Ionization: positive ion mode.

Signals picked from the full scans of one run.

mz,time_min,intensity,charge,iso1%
288.032,0.21,8.7e5,-,-
221.043,0.31,1.8e6,-,-
419.316,0.31,1.7e6,-,-
202.078,0.31,1.0e6,-,-
145.622,0.37,1.5e6,-,-
270.022,0.42,8.6e5,-,-
218.024,0.47,6.4e6,-,-
202.016,0.58,1.1e6,-,-
220.039,0.63,1.9e7,-,-
184.985,0.63,1.5e6,1,12
145.621,0.68,1.3e6,-,-
184.985,0.68,1.3e6,1,14
298.017,0.68,1.0e6,-,-
145.621,0.73,1.0e6,-,-
218.023,0.79,6.7e6,1,9
145.620,0.79,1.4e6,-,-
288.032,0.79,8.3e5,-,-
220.039,0.84,1.9e7,-,-
218.024,0.84,5.9e6,1,11
201.008,0.84,2.2e6,-,-
255.970,0.84,1.6e6,-,-
158.974,0.84,8.2e5,-,-
189.097,0.94,1.1e7,-,-
187.081,0.94,9.4e6,1,11
220.039,0.94,8.6e6,-,-
189.097,0.94,5.9e6,1,6
187.080,0.94,2.8e6,1,20
185.065,0.94,2.3e6,-,-
189.095,0.94,2.2e6,1,17
145.620,0.94,1.1e6,3,19
185.064,0.94,1.1e6,-,-
145.620,0.99,1.4e6,3,15
187.080,0.99,1.3e6,-,-
188.067,0.99,9.2e5,-,-
213.075,1.05,4.3e6,-,-
175.117,1.05,3.9e6,-,-
337.172,1.05,9.3e5,-,-
206.885,1.05,8.3e5,-,-
218.024,1.15,3.1e6,-,-
201.008,1.15,1.2e6,-,-
177.034,1.15,8.2e5,-,-
147.075,1.20,8.9e5,-,-
133.060,1.26,4.1e6,-,-
175.120,1.26,1.2e6,-,-
130.049,1.31,1.8e7,-,-
145.616,1.31,1.5e6,-,-
163.060,1.36,1.1e7,1,7
163.060,1.36,6.7e6,1,12
290.076,1.36,5.5e6,-,-
325.107,1.36,4.4e6,-,-
145.050,1.36,4.1e6,-,-
145.049,1.36,3.1e6,-,-
163.059,1.36,2.3e6,-,-
147.075,1.36,2.0e6,-,-
298.060,1.36,2.0e6,-,-
203.053,1.36,1.9e6,-,-
208.030,1.36,1.8e6,-,-
289.558,1.36,1.8e6,-,-
576.098,1.36,1.7e6,-,-
325.022,1.36,1.1e6,-,-
180.086,1.36,1.1e6,-,-
192.055,1.36,1.1e6,-,-
325.113,1.41,7.3e7,1,14
289.092,1.41,1.3e7,1,14
523.187,1.41,5.7e6,-,-
271.081,1.41,5.0e6,-,-
685.240,1.41,5.0e6,1,32
343.122,1.41,2.9e6,-,-
259.081,1.41,2.7e6,-,-
162.556,1.41,2.4e6,-,-
299.063,1.41,2.4e6,-,-
273.082,1.41,2.3e6,2,21
145.048,1.41,1.2e6,-,-
847.293,1.41,1.2e6,-,-
178.052,1.41,1.1e6,-,-
415.053,1.41,1.0e6,-,-
223.117,1.41,1.0e6,-,-
127.039,1.41,9.9e5,-,-
520.169,1.47,1.2e7,1,20
487.166,1.47,5.7e6,1,23
667.229,1.47,2.1e6,-,-
506.180,1.47,1.6e6,-,-
649.219,1.47,1.6e6,-,-
179.056,1.47,9.5e5,-,-
145.613,1.47,8.7e5,-,-
179.055,1.47,8.4e5,-,-
343.123,1.52,8.0e6,-,-
682.223,1.52,5.6e6,-,-
163.060,1.52,3.1e6,-,-
145.614,1.52,1.1e6,-,-
345.103,1.57,6.7e6,2,30
370.083,1.57,6.5e6,2,27
178.052,1.57,3.2e6,-,-
613.162,1.57,2.9e6,2,55
371.083,1.57,2.8e6,2,25
220.039,1.57,2.4e6,-,-
452.110,1.57,2.0e6,2,28
523.632,1.57,1.8e6,-,-
775.215,1.57,1.5e6,2,61
516.161,1.57,1.4e6,2,66
451.611,1.57,1.3e6,1,41
597.188,1.57,1.3e6,2,55
1062.257,1.57,1.1e6,-,-
419.316,1.57,9.2e5,-,-
527.158,1.57,8.9e5,-,-
533.638,1.57,8.6e5,-,-
522.185,1.57,8.4e5,-,-
361.078,1.62,2.2e7,2,30
280.051,1.62,8.4e6,2,21
362.078,1.62,7.0e6,2,28
532.136,1.62,6.5e6,1,31
720.141,1.62,4.7e6,1,55
281.052,1.62,4.2e6,-,-
558.088,1.62,3.4e6,1,16
694.189,1.62,2.6e6,2,53
363.076,1.62,2.6e6,2,29
264.077,1.62,2.6e6,2,16
559.096,1.62,2.0e6,-,-
362.097,1.62,1.9e6,-,-
282.049,1.62,1.7e6,-,-
678.214,1.62,1.5e6,-,-
435.135,1.62,1.5e6,2,47
360.080,1.62,1.4e6,-,-
865.247,1.62,1.2e6,2,63
209.031,1.62,1.1e6,-,-
689.211,1.62,1.1e6,-,-
145.612,1.62,1.1e6,-,-
272.065,1.62,1.1e6,-,-
397.043,1.62,1.1e6,-,-
355.099,1.62,1.1e6,-,-
946.273,1.62,1.1e6,2,92
524.150,1.62,1.1e6,-,-
396.035,1.62,1.0e6,-,-
354.610,1.62,9.8e5,-,-
684.256,1.62,9.8e5,-,-
900.204,1.62,8.6e5,-,-
180.541,1.62,8.6e5,-,-
361.078,1.67,2.4e7,2,28
353.092,1.67,4.7e6,2,23
614.163,1.67,1.3e6,1,48
360.579,1.67,1.2e6,-,-
180.539,1.67,8.8e5,-,-
271.046,1.67,8.6e5,-,-
346.101,1.67,8.2e5,-,-
442.104,1.73,2.8e7,2,32
289.092,1.73,3.7e6,-,-
507.155,1.73,3.2e6,2,59
326.116,1.73,3.0e6,-,-
856.241,1.73,2.2e6,2,65
529.134,1.73,1.7e6,-,-
540.077,1.73,1.6e6,1,20
426.629,1.73,1.5e6,2,40
515.144,1.73,1.1e6,-,-
259.081,1.73,8.3e5,-,-
265.085,1.78,1.2e7,-,-
268.104,1.78,9.5e6,-,-
426.129,1.78,9.0e6,2,33
340.106,1.78,8.0e6,-,-
132.102,1.78,6.5e6,-,-
182.081,1.78,5.5e6,-,-
434.118,1.78,5.4e6,2,35
524.130,1.78,4.8e6,2,67
322.095,1.78,4.5e6,1,18
444.102,1.78,3.9e6,2,33
604.157,1.78,3.7e6,2,46
882.193,1.78,3.6e6,1,20
132.102,1.78,3.5e6,-,-
180.069,1.78,3.2e6,-,-
132.101,1.78,2.4e6,-,-
248.059,1.78,2.2e6,-,-
524.632,1.78,2.0e6,2,99
441.107,1.78,1.6e6,1,33
937.268,1.78,1.5e6,-,-
883.196,1.78,1.4e6,-,-
588.181,1.78,1.3e6,2,47
702.130,1.78,1.2e6,-,-
221.055,1.78,1.2e6,-,-
846.308,1.78,1.1e6,-,-
721.143,1.78,1.1e6,-,-
182.080,1.78,1.0e6,-,-
474.218,1.78,9.7e5,-,-
221.052,1.78,8.4e5,-,-
1044.246,1.78,8.2e5,-,-
523.131,1.83,1.4e7,2,39
443.104,1.83,1.1e7,2,29
524.131,1.83,6.2e6,2,52
427.138,1.83,4.3e6,-,-
604.157,1.83,4.0e6,2,42
515.144,1.83,2.6e6,2,55
605.157,1.83,2.3e6,2,47
441.606,1.83,1.8e6,2,30
321.962,1.88,1.1e7,-,-
277.972,1.88,7.0e6,-,-
233.946,1.88,3.8e6,-,-
276.144,1.88,3.5e6,1,13
291.020,1.88,1.3e6,-,-
326.965,1.88,1.3e6,-,-
233.946,1.94,4.2e6,-,-
294.155,1.94,2.2e6,-,-
218.024,1.99,2.9e6,-,-
145.609,1.99,1.4e6,-,-
419.316,1.99,1.4e6,-,-
229.975,1.99,1.1e6,-,-
369.012,1.99,8.4e5,-,-
447.347,2.04,1.3e6,-,-
201.008,2.04,1.2e6,-,-
145.605,2.04,8.4e5,-,-
220.039,2.09,8.3e6,1,7
284.099,2.09,6.0e6,-,-
145.606,2.09,1.4e6,-,-
176.055,2.09,1.0e6,-,-
307.096,2.14,7.1e7,1,13
217.082,2.14,4.9e7,1,9
176.055,2.14,2.6e6,-,-
108.541,2.14,1.8e6,-,-
178.053,2.14,1.2e6,-,-
102.367,2.14,1.1e6,-,-
289.024,2.14,1.0e6,-,-
130.050,2.20,1.9e6,-,-
130.050,2.20,1.0e6,-,-
217.082,2.25,5.5e6,-,-
145.603,2.25,1.4e6,-,-
141.959,2.25,9.0e5,-,-
220.039,2.30,1.1e7,-,-
218.024,2.30,3.8e6,-,-
309.112,2.35,1.8e6,-,-
257.959,2.35,1.5e6,-,-
145.032,2.35,8.2e5,-,-
447.347,2.41,1.7e6,1,32
348.857,2.41,1.6e6,-,-
256.928,2.41,1.4e6,-,-
279.048,2.41,8.7e5,-,-
419.316,2.46,2.4e6,1,23
469.149,2.46,2.3e6,-,-
257.959,2.46,1.7e6,-,-
145.602,2.46,1.1e6,-,-
193.034,2.51,1.4e6,-,-
145.601,2.51,1.0e6,-,-
177.034,2.51,8.4e5,-,-
291.951,2.56,2.5e6,-,-
261.037,2.56,1.5e6,1,10
238.050,2.56,9.1e5,-,-
145.600,2.56,8.5e5,-,-
147.047,2.62,1.9e6,-,-
147.047,2.62,1.0e6,-,-
218.024,2.67,5.3e6,1,6
220.037,2.67,1.6e6,-,-
177.034,2.67,1.4e6,-,-
166.086,2.72,3.2e7,1,9
166.086,2.72,2.4e7,1,12
120.081,2.72,4.0e6,-,-
120.081,2.72,2.0e6,-,-
167.089,2.72,1.7e6,-,-
145.598,2.72,1.4e6,-,-
120.080,2.72,9.8e5,-,-
167.088,2.72,9.0e5,-,-
187.081,2.72,8.9e5,-,-
166.085,2.77,2.5e6,-,-
145.597,2.77,1.2e6,-,-
184.986,2.82,1.0e6,-,-
419.316,2.93,2.4e6,1,32
447.347,2.93,1.5e6,-,-
145.595,2.93,8.7e5,-,-
220.039,2.98,1.4e7,-,-
201.008,2.98,1.6e6,-,-
238.050,2.98,1.2e6,-,-
255.970,2.98,8.8e5,-,-
247.129,3.03,3.0e6,-,-
145.595,3.03,1.1e6,-,-
218.024,3.14,4.5e6,-,-
145.593,3.14,1.4e6,-,-
262.050,3.19,1.8e6,-,-
255.970,3.19,9.2e5,-,-
202.016,3.19,8.2e5,-,-
221.043,3.24,1.2e6,-,-
145.591,3.30,1.5e6,-,-
187.082,3.30,9.7e5,-,-
145.587,3.40,1.3e6,-,-
202.078,3.45,1.0e6,-,-
419.316,3.50,1.6e6,1,35
447.347,3.50,1.5e6,-,-
145.588,3.50,9.9e5,-,-
279.101,3.56,3.1e6,-,-
201.008,3.56,1.5e6,-,-
141.958,3.56,9.0e5,-,-
220.039,3.61,1.3e7,-,-
238.050,3.61,1.4e6,-,-
179.037,3.71,2.6e6,-,-
277.954,3.71,1.1e6,-,-
158.974,3.71,1.0e6,-,-
187.081,3.71,8.5e5,-,-
201.008,3.77,1.4e6,-,-
221.042,3.82,1.1e6,-,-
255.970,3.87,1.1e6,-,-
184.986,3.92,1.2e6,-,-
221.043,3.98,1.3e6,-,-
158.974,3.98,9.6e5,-,-
218.044,3.98,9.1e5,-,-
202.016,3.98,8.5e5,-,-
145.583,4.03,1.4e6,-,-
187.082,4.03,1.1e6,-,-
218.024,4.13,5.7e6,1,10
145.581,4.13,1.3e6,-,-
177.034,4.13,1.1e6,-,-
255.970,4.18,1.2e6,-,-
202.016,4.24,9.8e5,-,-
145.580,4.24,8.3e5,-,-
218.024,4.29,5.5e6,-,-
447.347,4.29,1.4e6,-,-
145.579,4.29,1.4e6,-,-
158.974,4.29,1.2e6,-,-
255.969,4.29,1.1e6,-,-
419.316,4.34,1.8e6,-,-
181.053,4.39,1.4e6,-,-
298.017,4.39,8.2e5,-,-
145.578,4.45,1.3e6,-,-
141.959,4.45,1.3e6,-,-
220.039,4.50,1.6e7,-,-
182.045,4.50,4.4e6,1,9
182.044,4.50,1.4e6,-,-
447.347,4.50,1.4e6,-,-
145.577,4.50,1.2e6,-,-
187.081,4.50,1.2e6,-,-
218.024,4.60,6.0e6,1,10
419.316,4.60,1.8e6,-,-
218.044,4.60,1.1e6,-,-
202.016,4.60,9.2e5,-,-
145.575,4.65,1.4e6,-,-
184.986,4.65,1.3e6,-,-
447.347,4.76,1.4e6,-,-
145.573,4.81,1.3e6,-,-
303.010,4.86,1.1e6,-,-
203.086,4.86,8.9e5,-,-
238.050,4.92,1.7e6,-,-
145.573,4.92,1.5e6,-,-
184.986,4.92,1.3e6,-,-
220.039,4.97,1.8e7,1,8
201.008,4.97,1.8e6,-,-
141.959,4.97,1.1e6,-,-
158.974,4.97,8.7e5,-,-
447.347,5.07,1.4e6,-,-
220.037,5.13,1.4e6,-,-
145.569,5.18,1.1e6,-,-
298.017,5.18,1.0e6,-,-
145.570,5.23,1.2e6,-,-
145.567,5.28,9.6e5,-,-
221.043,5.33,1.3e6,-,-
201.008,5.39,1.8e6,1,9
419.315,5.39,1.8e6,-,-
141.959,5.39,1.5e6,-,-
177.034,5.39,1.4e6,-,-
187.082,5.39,1.3e6,-,-
184.986,5.39,1.2e6,-,-
218.044,5.39,1.1e6,1,21
255.970,5.44,1.7e6,-,-
145.567,5.44,1.3e6,-,-
158.974,5.44,1.1e6,-,-
220.039,5.54,1.9e7,-,-
201.008,5.54,1.7e6,-,-
202.016,5.54,1.0e6,-,-
189.097,5.54,8.6e5,-,-
218.024,5.60,7.6e6,1,7
238.050,5.60,1.5e6,-,-
145.565,5.60,1.1e6,-,-
141.959,5.65,1.1e6,-,-
177.034,5.70,1.1e6,-,-
158.974,5.81,1.1e6,-,-
202.016,5.81,8.5e5,-,-
420.319,5.81,8.5e5,-,-
236.034,5.81,8.4e5,-,-
447.039,5.86,1.4e6,-,-
265.085,5.91,1.8e6,1,13
197.066,5.91,1.3e6,2,16
394.128,5.96,3.2e7,1,16
447.039,5.96,3.1e6,1,30
197.064,5.96,1.2e6,2,18
202.078,5.96,9.3e5,-,-
131.378,5.96,8.9e5,-,-
188.071,6.01,5.4e6,-,-
188.070,6.01,1.6e6,-,-
224.527,6.01,1.1e6,-,-
216.541,6.01,9.0e5,-,-
205.097,6.07,3.2e6,1,16
145.565,6.07,1.3e6,-,-
337.106,6.12,1.4e6,-,-
201.008,6.17,1.5e6,-,-
218.024,6.22,6.0e6,-,-
447.347,6.22,1.4e6,-,-
221.043,6.22,1.3e6,-,-
184.986,6.22,1.1e6,-,-
187.082,6.28,1.2e6,-,-
202.016,6.28,1.1e6,-,-
298.017,6.28,8.9e5,-,-
419.316,6.33,1.7e6,1,27
218.024,6.38,6.0e6,-,-
255.970,6.38,1.4e6,-,-
184.985,6.38,1.1e6,-,-
218.044,6.38,1.0e6,-,-
141.958,6.38,1.0e6,-,-
145.559,6.43,1.3e6,-,-
